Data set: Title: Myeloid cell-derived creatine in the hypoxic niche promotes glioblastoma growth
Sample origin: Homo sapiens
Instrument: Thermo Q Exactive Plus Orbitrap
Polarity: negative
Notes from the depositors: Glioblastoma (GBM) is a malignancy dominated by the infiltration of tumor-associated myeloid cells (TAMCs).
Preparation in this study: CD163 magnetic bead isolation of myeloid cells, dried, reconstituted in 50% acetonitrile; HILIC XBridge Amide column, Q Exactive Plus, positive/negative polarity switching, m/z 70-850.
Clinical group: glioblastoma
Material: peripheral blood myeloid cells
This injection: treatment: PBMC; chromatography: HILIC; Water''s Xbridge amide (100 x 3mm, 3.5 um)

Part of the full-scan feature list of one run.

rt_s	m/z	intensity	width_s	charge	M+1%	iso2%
1042	116.929	2.8e4	68	-	-	-
1042	138.020	2.5e4	68	-	-	-
1042	96.960	1.7e4	24	-	-	-
1042	100.040	1.5e4	14	-	-	-
1044	120.035	6.9e4	360	-	-	-
1044	212.928	2.3e4	22	-	-	-
1044	268.902	2.2e4	72	-	-	-
1044	158.995	2.2e4	20	-	-	-
1046	119.031	2.4e5	20	-	-	-
1046	91.031	6.3e4	16	-	-	-
1046	119.050	4.2e4	40	-	-	-
1046	157.123	2.8e4	46	-	-	-
1048	99.020	3.0e4	56	-	-	-
1048	197.994	2.8e4	28	-	-	-
1048	257.114	2.4e4	26	-	-	-
1048	241.031	2.3e4	32	-	-	-
1048	149.061	2.1e4	44	-	-	-
1048	294.904	1.5e4	18	-	-	-
1050	119.031	2.1e5	50	-	-	-
1050	155.054	1.9e4	16	-	-	-
1050	136.863	1.8e4	14	-	-	-
1050	114.030	1.5e4	26	-	-	-
1052	106.041	1.9e4	22	-	-	-
1054	254.975	1.9e4	38	-	-	-
1056	60.017	9.2e4	12	-	-	-
1056	294.961	2.8e4	64	-	-	-
1056	171.078	2.8e4	56	-	-	-
1056	198.983	2.2e4	52	-	-	-
1056	140.972	1.5e4	18	-	-	-
1058	119.042	5.3e4	16	-	-	-
1058	155.008	3.2e4	14	-	-	-
1058	236.953	2.7e4	66	-	-	-
1058	145.062	1.8e4	16	-	-	-
1058	159.030	1.8e4	22	-	-	-
1058	120.013	1.3e4	18	-	-	-
1060	130.042	3.1e4	133	-	-	-
1060	165.067	2.1e4	40	-	-	-
1060	281.151	2.1e4	18	-	-	-
1060	82.041	1.6e4	10	-	-	-
1062	151.051	2.7e4	40	-	-	-
1062	176.936	2.5e4	40	-	-	-
1062	181.042	1.8e4	12	-	-	-
1062	96.995	1.4e4	28	-	-	-
1064	120.020	2.8e4	28	-	-	-
1064	269.212	2.8e4	12	-	-	-
1064	130.059	2.3e4	34	-	-	-
1064	120.057	2.1e4	30	-	-	-
1064	197.093	2.1e4	16	-	-	-
1064	87.045	1.8e4	46	-	-	-
1064	170.046	1.5e4	18	-	-	-
1064	208.083	1.5e4	12	-	-	-
1066	118.899	5.5e4	32	-	-	-
1066	203.023	2.0e4	24	-	-	-
1066	171.139	1.8e4	12	-	-	-
1066	140.035	1.6e4	34	-	-	-
1068	278.986	1.8e4	14	-	-	-
1070	159.103	3.7e4	12	-	-	-
1070	290.861	1.8e4	12	-	-	-
1072	60.020	8.8e4	24	-	-	-
1074	119.071	7.7e4	12	-	-	-
1074	158.995	3.6e4	10	-	-	-
1074	141.011	3.2e4	48	-	-	-
1074	376.907	2.6e4	20	-	-	-
1076	396.909	3.6e4	22	-	-	-
1076	130.042	3.2e4	20	-	-	-
1076	116.929	2.3e4	34	-	-	-
1076	325.185	2.1e4	40	-	-	-
1076	136.863	2.1e4	18	-	-	-
1076	99.009	2.1e4	30	-	-	-
1076	155.046	1.8e4	8	-	-	-
1078	91.031	6.4e4	10	-	-	-
1078	212.928	1.7e4	14	-	-	-
1080	119.000	9.6e4	28	-	-	-
1080	138.056	2.3e4	86	-	-	-
1080	133.051	2.1e4	16	-	-	-
1080	364.890	2.0e4	12	-	-	-
1080	335.052	1.7e4	14	-	-	-
1080	61.005	1.1e4	10	-	-	-
1082	119.031	2.1e5	38	-	-	-
1082	86.025	2.1e4	24	-	-	-
1082	144.013	1.6e4	46	-	-	-
1086	119.082	3.0e4	24	-	-	-
1088	119.031	1.7e5	30	-	-	-
1088	60.020	4.9e4	10	-	-	-
1088	120.041	2.4e4	16	-	-	-
1088	196.984	2.3e4	78	-	-	-
1088	106.023	1.9e4	14	-	-	-
1088	336.972	1.8e4	22	-	-	-
1090	134.895	2.9e4	28	-	-	-
1090	170.046	1.6e4	16	-	-	-
1090	176.949	1.5e4	42	-	-	-
1092	253.978	2.1e4	58	-	-	-
1094	91.031	6.2e4	16	-	-	-
1094	120.057	2.6e4	20	-	-	-
1094	331.128	1.7e4	26	-	-	-
1096	158.995	3.7e4	18	-	-	-
1096	119.022	2.8e4	40	-	-	-
1096	198.991	2.4e4	64	-	-	-
1096	106.041	2.2e4	14	-	-	-
1098	130.042	2.5e4	14	-	-	-
1098	82.041	2.0e4	12	-	-	-
1098	241.030	1.9e4	26	-	-	-
1100	310.903	1.5e4	30	-	-	-
1102	159.992	1.6e4	28	-	-	-
1102	196.984	1.5e4	8	-	-	-
1104	119.030	2.2e5	12	-	-	-
1104	220.996	2.1e4	12	-	-	-
1104	120.020	1.9e4	26	-	-	-
1106	91.031	6.6e4	16	-	-	-
1106	123.056	2.1e4	20	-	-	-
1106	99.009	1.7e4	16	-	-	-
1106	96.995	1.3e4	28	-	-	-
1108	60.021	5.3e4	8	-	-	-
1108	61.021	5.0e4	10	-	-	-
1108	154.995	3.4e4	22	-	-	-
1108	157.123	2.0e4	24	-	-	-
1108	275.026	1.7e4	18	-	-	-
1110	143.054	2.5e4	14	-	-	-
1110	133.051	2.1e4	12	-	-	-
1110	151.040	1.8e4	26	-	-	-
1112	118.897	7.9e4	26	-	-	-
1112	234.921	1.7e4	20	-	-	-
1114	212.928	2.4e4	38	-	-	-
1114	103.031	2.3e4	20	-	-	-
1114	154.951	1.9e4	12	-	-	-
1120	119.031	2.4e5	32	-	-	-
1122	119.172	1.2e5	22	-	-	-
1122	89.113	2.6e4	14	-	-	-
1122	60.066	2.2e4	20	-	-	-
1122	434.267	2.1e4	12	-	-	-
1122	371.006	1.9e4	16	-	-	-
1124	134.895	2.3e4	20	-	-	-
1124	171.139	1.8e4	14	-	-	-
1128	268.901	2.3e4	24	-	-	-
1128	398.032	2.2e4	14	-	-	-
